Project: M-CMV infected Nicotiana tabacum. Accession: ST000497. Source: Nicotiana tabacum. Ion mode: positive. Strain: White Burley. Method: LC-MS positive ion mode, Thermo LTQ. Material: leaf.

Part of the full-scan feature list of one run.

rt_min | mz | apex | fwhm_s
5.05 | 96.0 | 8.9e5 | 8
5.05 | 329.3 | 7.9e4 | 3
5.06 | 330.4 | 2.0e5 | 2
5.06 | 284.4 | 1.1e5 | 2
5.08 | 275.2 | 4.6e5 | 2
5.08 | 328.2 | 2.7e5 | 3
5.08 | 333.3 | 1.1e5 | 3
5.08 | 626.2 | 2.0e5 | 2
5.08 | 631.5 | 1.5e5 | 2
5.08 | 312.1 | 1.0e5 | 2
5.12 | 332.0 | 1.1e6 | 2
5.12 | 337.3 | 5.6e5 | 2
5.13 | 287.3 | 1.2e5 | 2
5.13 | 294.2 | 8.6e4 | 2
5.13 | 436.3 | 7.9e4 | 2
5.13 | 432.1 | 2.2e6 | 2
5.13 | 437.3 | 4.9e5 | 2
5.13 | 851.1 | 1.3e5 | 1
5.13 | 845.4 | 8.2e4 | 2
5.14 | 248.2 | 2.0e5 | 2
5.14 | 759.1 | 1.1e5 | 2
5.14 | 234.1 | 9.2e4 | 2
5.14 | 753.2 | 8.2e4 | 2
5.15 | 343.4 | 2.2e5 | 2
5.15 | 303.3 | 2.2e5 | 2
5.15 | 338.2 | 2.2e5 | 3
5.15 | 305.3 | 1.9e5 | 3
5.15 | 652.2 | 1.5e5 | 2
5.15 | 657.4 | 1.2e5 | 2
5.15 | 306.3 | 8.0e4 | 2
5.16 | 612.2 | 9.3e4 | 2
5.17 | 640.2 | 1.3e6 | 2
5.17 | 645.5 | 1.0e6 | 2
5.17 | 275.2 | 9.1e4 | 2
5.18 | 328.2 | 1.9e5 | 2
5.19 | 287.2 | 1.2e5 | 2
5.20 | 294.3 | 1.0e5 | 2
5.21 | 244.0 | 4.5e5 | 3
5.21 | 687.5 | 2.3e5 | 2
5.21 | 370.2 | 1.8e5 | 3
5.21 | 682.2 | 9.0e4 | 3
5.21 | 249.2 | 8.6e4 | 3
5.22 | 407.5 | 1.0e5 | 4
5.22 | 591.5 | 1.8e5 | 2
5.22 | 980.3 | 1.1e5 | 2
5.23 | 654.3 | 1.9e6 | 2
5.23 | 659.5 | 1.5e6 | 2
5.23 | 727.2 | 8.1e4 | 2
5.24 | 95.9 | 5.5e5 | 2
5.24 | 288.3 | 8.7e4 | 2
5.24 | 324.4 | 1.1e7 | 2
5.24 | 323.5 | 2.2e6 | 2
5.24 | 647.1 | 2.0e6 | 2
5.24 | 346.4 | 1.3e6 | 2
5.24 | 669.5 | 8.7e5 | 2
5.24 | 345.5 | 3.8e5 | 2
5.24 | 668.6 | 3.4e5 | 2
5.24 | 322.5 | 2.2e5 | 2
5.24 | 377.4 | 1.6e5 | 2
5.24 | 376.4 | 1.3e5 | 2
5.24 | 667.6 | 8.0e4 | 1
5.25 | 646.4 | 3.0e5 | 2
5.25 | 880.2 | 1.4e5 | 12
5.25 | 645.5 | 1.3e5 | 2
5.25 | 296.3 | 1.2e5 | 1
5.25 | 330.2 | 8.2e4 | 2
5.26 | 235.2 | 8.3e4 | 2
5.27 | 340.2 | 3.8e5 | 2
5.27 | 701.5 | 2.8e5 | 2
5.27 | 696.3 | 1.3e5 | 2
5.27 | 339.5 | 8.1e4 | 4
5.28 | 249.2 | 1.5e5 | 2
5.28 | 338.4 | 1.3e5 | 4
5.28 | 681.8 | 1.2e5 | 3
5.29 | 384.1 | 1.3e5 | 3
5.30 | 360.1 | 1.1e6 | 2
5.30 | 365.4 | 3.9e5 | 2
5.31 | 287.3 | 1.9e5 | 2
5.32 | 327.3 | 1.1e5 | 3
5.32 | 294.4 | 7.6e4 | 3
5.32 | 279.1 | 5.8e6 | 3
5.32 | 579.0 | 1.4e6 | 2
5.32 | 301.2 | 1.1e6 | 3
5.32 | 573.6 | 1.0e6 | 3
5.32 | 295.7 | 5.6e5 | 3
5.32 | 580.0 | 3.9e5 | 3
5.32 | 509.5 | 2.6e5 | 1
5.32 | 504.3 | 2.4e5 | 2
5.32 | 293.3 | 1.1e5 | 3
5.36 | 399.3 | 1.6e5 | 1
5.36 | 288.2 | 9.2e4 | 4
5.39 | 310.2 | 1.2e5 | 2
5.40 | 699.6 | 6.1e5 | 1
5.40 | 96.1 | 4.5e5 | 4
5.40 | 694.3 | 3.6e5 | 1
5.40 | 295.3 | 1.9e5 | 2
5.40 | 767.2 | 7.6e4 | 2
5.41 | 965.9 | 1.4e5 | 7
5.41 | 289.3 | 3.7e6 | 2
5.41 | 635.2 | 1.6e6 | 2
5.41 | 329.4 | 1.5e6 | 2
5.41 | 271.3 | 1.1e6 | 2
5.41 | 559.6 | 3.2e5 | 3
5.41 | 303.4 | 2.7e5 | 3
5.41 | 634.4 | 2.7e5 | 2
5.41 | 577.2 | 1.9e5 | 3
5.41 | 397.0 | 8.3e4 | 3
5.41 | 633.6 | 8.0e4 | 3
5.42 | 324.1 | 2.1e6 | 1
5.42 | 323.4 | 3.2e5 | 2
5.42 | 632.5 | 1.0e5 | 5
5.43 | 304.2 | 1.4e6 | 2
5.43 | 309.3 | 1.7e5 | 2
5.43 | 287.1 | 1.3e5 | 2
5.44 | 297.3 | 1.4e5 | 3
5.45 | 537.5 | 3.7e5 | 2
5.45 | 532.3 | 3.1e5 | 2
5.45 | 314.0 | 1.3e5 | 2
5.45 | 319.4 | 8.3e4 | 3
5.46 | 937.9 | 1.3e5 | 3
5.47 | 268.2 | 8.6e4 | 1
5.48 | 576.8 | 1.9e5 | 2
5.48 | 322.3 | 9.6e4 | 2
5.49 | 289.3 | 2.5e6 | 2
5.49 | 635.2 | 1.7e6 | 2
5.49 | 306.1 | 1.5e6 | 2
5.49 | 329.4 | 1.2e6 | 2
5.49 | 271.3 | 1.0e6 | 2
5.49 | 559.6 | 2.4e5 | 2
5.49 | 634.6 | 2.3e5 | 2
5.49 | 577.4 | 2.1e5 | 1
5.49 | 303.4 | 1.5e5 | 2
5.49 | 325.1 | 1.3e5 | 2
5.50 | 305.4 | 1.7e5 | 2
5.51 | 520.5 | 2.0e5 | 2
5.51 | 799.8 | 1.3e5 | 2
5.51 | 542.5 | 1.2e5 | 2
5.52 | 745.7 | 9.3e4 | 2
5.52 | 379.2 | 3.5e5 | 2
5.52 | 601.5 | 1.1e5 | 2
5.53 | 324.1 | 2.8e5 | 1
5.53 | 96.0 | 2.3e5 | 6
5.53 | 723.7 | 1.9e5 | 2
5.53 | 316.2 | 1.4e5 | 3
5.53 | 323.5 | 9.6e4 | 3
5.53 | 318.2 | 8.6e4 | 5
5.54 | 847.8 | 1.3e5 | 3
5.54 | 370.2 | 1.2e5 | 2
5.54 | 769.7 | 9.7e5 | 3
5.54 | 758.7 | 1.2e5 | 4
5.54 | 520.5 | 8.9e4 | 2
5.55 | 764.4 | 6.5e5 | 3
5.57 | 316.2 | 1.3e5 | 2
5.57 | 885.7 | 3.5e5 | 10
5.58 | 325.4 | 2.5e5 | 2
5.58 | 320.2 | 2.4e5 | 2
5.60 | 886.7 | 2.1e5 | 10
5.60 | 758.3 | 1.0e5 | 3
5.60 | 329.4 | 8.4e4 | 2
5.60 | 272.3 | 8.3e4 | 2
5.60 | 289.3 | 7.7e4 | 2
5.61 | 332.3 | 1.8e5 | 2
5.61 | 717.7 | 1.1e5 | 2
5.61 | 880.5 | 9.6e4 | 5
5.61 | 885.2 | 9.5e4 | 4
5.62 | 86.8 | 5.2e5 | 67
5.62 | 90.9 | 2.3e5 | 2
5.62 | 790.4 | 2.0e5 | 2
5.62 | 122.7 | 1.9e5 | 2
5.62 | 907.7 | 1.9e5 | 6
5.62 | 721.8 | 1.3e5 | 3
5.62 | 879.7 | 7.9e4 | 5
5.62 | 544.5 | 7.9e4 | 1
5.62 | 518.5 | 1.8e5 | 2
5.62 | 308.1 | 1.0e5 | 2
5.63 | 372.3 | 1.7e5 | 2
5.63 | 496.6 | 1.4e5 | 2
5.63 | 377.5 | 1.4e5 | 2
5.65 | 699.7 | 1.9e5 | 16
5.65 | 954.4 | 3.5e5 | 3
5.66 | 959.8 | 1.2e6 | 3
5.66 | 444.3 | 2.8e5 | 3
5.68 | 700.6 | 3.1e5 | 28
5.68 | 536.2 | 2.5e5 | 3
5.68 | 887.8 | 1.8e5 | 16
5.68 | 271.4 | 1.0e5 | 3
5.68 | 538.2 | 7.9e4 | 3
5.69 | 412.3 | 5.8e5 | 2
5.71 | 785.8 | 1.0e5 | 2
5.71 | 95.6 | 1.1e5 | 4
5.72 | 829.8 | 2.0e5 | 3
5.72 | 915.9 | 1.4e5 | 4
5.72 | 601.6 | 1.4e5 | 2
5.73 | 306.1 | 3.0e5 | 2
5.73 | 256.4 | 1.7e5 | 2
5.73 | 289.3 | 1.2e5 | 3
5.73 | 305.4 | 7.7e4 | 2
5.73 | 701.6 | 1.6e5 | 26
5.73 | 832.0 | 9.1e4 | 4
5.73 | 357.5 | 9.0e4 | 2
5.75 | 975.8 | 8.3e4 | 2
5.76 | 772.5 | 1.7e5 | 4
5.76 | 282.4 | 1.3e5 | 2
5.76 | 888.7 | 1.2e5 | 14
5.76 | 630.5 | 1.0e5 | 3
5.78 | 348.2 | 3.7e6 | 2
5.78 | 683.0 | 3.1e6 | 2
5.78 | 353.4 | 1.9e6 | 2
5.78 | 331.3 | 1.6e5 | 2
5.79 | 777.8 | 3.1e5 | 5
5.80 | 601.5 | 1.0e5 | 2
5.84 | 548.3 | 1.1e5 | 2
5.84 | 941.9 | 2.7e5 | 6
5.84 | 936.6 | 1.1e5 | 5
5.86 | 771.8 | 2.9e5 | 4
5.86 | 766.4 | 2.0e5 | 3
5.87 | 813.8 | 4.3e5 | 3
5.87 | 808.3 | 2.0e5 | 2
5.87 | 440.3 | 7.8e4 | 2
5.93 | 551.6 | 3.1e5 | 2
5.93 | 599.4 | 3.0e5 | 2
5.93 | 568.5 | 1.8e5 | 3
5.93 | 550.9 | 1.0e5 | 2
5.94 | 811.8 | 2.4e5 | 3
5.95 | 806.1 | 8.5e4 | 3
5.96 | 967.9 | 7.6e4 | 4
5.97 | 803.8 | 9.5e4 | 6
5.98 | 284.4 | 1.6e5 | 2
6.01 | 792.4 | 1.6e6 | 3
6.01 | 391.2 | 4.3e5 | 2
6.01 | 413.5 | 7.9e4 | 2
6.01 | 797.8 | 1.4e6 | 4
6.03 | 737.7 | 1.6e5 | 3
6.03 | 388.2 | 1.6e5 | 2
6.03 | 739.0 | 5.3e6 | 2
6.03 | 376.2 | 4.6e6 | 2
6.03 | 381.4 | 1.3e6 | 2
6.03 | 714.4 | 2.8e5 | 3
6.03 | 359.3 | 2.6e5 | 2
6.03 | 733.3 | 9.4e4 | 2
6.04 | 738.2 | 7.2e5 | 3
6.04 | 736.9 | 1.8e5 | 3
6.07 | 96.1 | 2.0e5 | 9
6.07 | 160.9 | 9.1e4 | 5
6.11 | 411.0 | 8.3e5 | 4
6.11 | 417.5 | 5.5e5 | 3
6.12 | 395.3 | 1.9e7 | 3
6.12 | 790.5 | 4.9e5 | 3
6.12 | 802.2 | 3.9e5 | 4
6.12 | 826.2 | 3.7e5 | 2
6.12 | 409.5 | 2.3e5 | 3
6.12 | 408.5 | 1.3e5 | 4
6.12 | 804.9 | 2.7e7 | 3
6.12 | 811.2 | 1.4e7 | 2
6.12 | 411.9 | 1.8e6 | 3
6.12 | 801.6 | 3.6e5 | 4
6.12 | 715.5 | 1.4e5 | 3
6.13 | 810.4 | 2.6e6 | 3
6.13 | 394.6 | 1.7e6 | 3
6.13 | 808.7 | 5.0e5 | 4
6.13 | 800.5 | 1.4e5 | 1
6.13 | 408.9 | 1.4e5 | 4
6.13 | 418.5 | 1.2e5 | 4
6.13 | 881.1 | 9.3e4 | 5
6.13 | 620.7 | 7.8e4 | 3
6.16 | 612.3 | 8.7e4 | 3
6.16 | 610.4 | 2.4e5 | 6
6.16 | 589.5 | 1.6e5 | 2
6.18 | 608.5 | 7.4e5 | 4
6.18 | 967.9 | 2.4e5 | 4
6.18 | 962.5 | 1.0e5 | 4
6.18 | 607.8 | 9.9e4 | 3
6.21 | 634.5 | 2.3e5 | 4
6.21 | 798.4 | 1.2e5 | 5
6.23 | 160.9 | 1.2e5 | 9
6.24 | 931.8 | 3.4e5 | 2
6.24 | 926.5 | 3.1e5 | 2
6.24 | 409.2 | 1.4e5 | 2
6.24 | 840.4 | 8.4e4 | 5
6.25 | 699.8 | 7.9e4 | 7
6.26 | 768.5 | 2.6e5 | 4
6.26 | 700.5 | 1.5e5 | 8
6.27 | 764.4 | 1.2e5 | 2
6.29 | 880.2 | 1.5e5 | 15
6.31 | 95.7 | 4.0e5 | 7
6.31 | 86.9 | 1.6e5 | 7
6.31 | 186.9 | 8.2e4 | 10
6.32 | 198.9 | 1.0e5 | 19
6.33 | 205.1 | 8.9e4 | 19
6.34 | 93.0 | 9.2e4 | 17
6.39 | 96.7 | 2.8e6 | 16
6.39 | 198.1 | 1.2e5 | 31
6.41 | 195.9 | 3.2e5 | 22
6.41 | 105.8 | 8.5e4 | 24
6.41 | 195.2 | 8.3e4 | 20
6.44 | 180.1 | 9.8e4 | 36
6.44 | 96.0 | 6.0e5 | 4
6.47 | 116.0 | 8.0e4 | 20
6.48 | 95.6 | 1.4e5 | 5
6.55 | 304.1 | 1.1e5 | 47
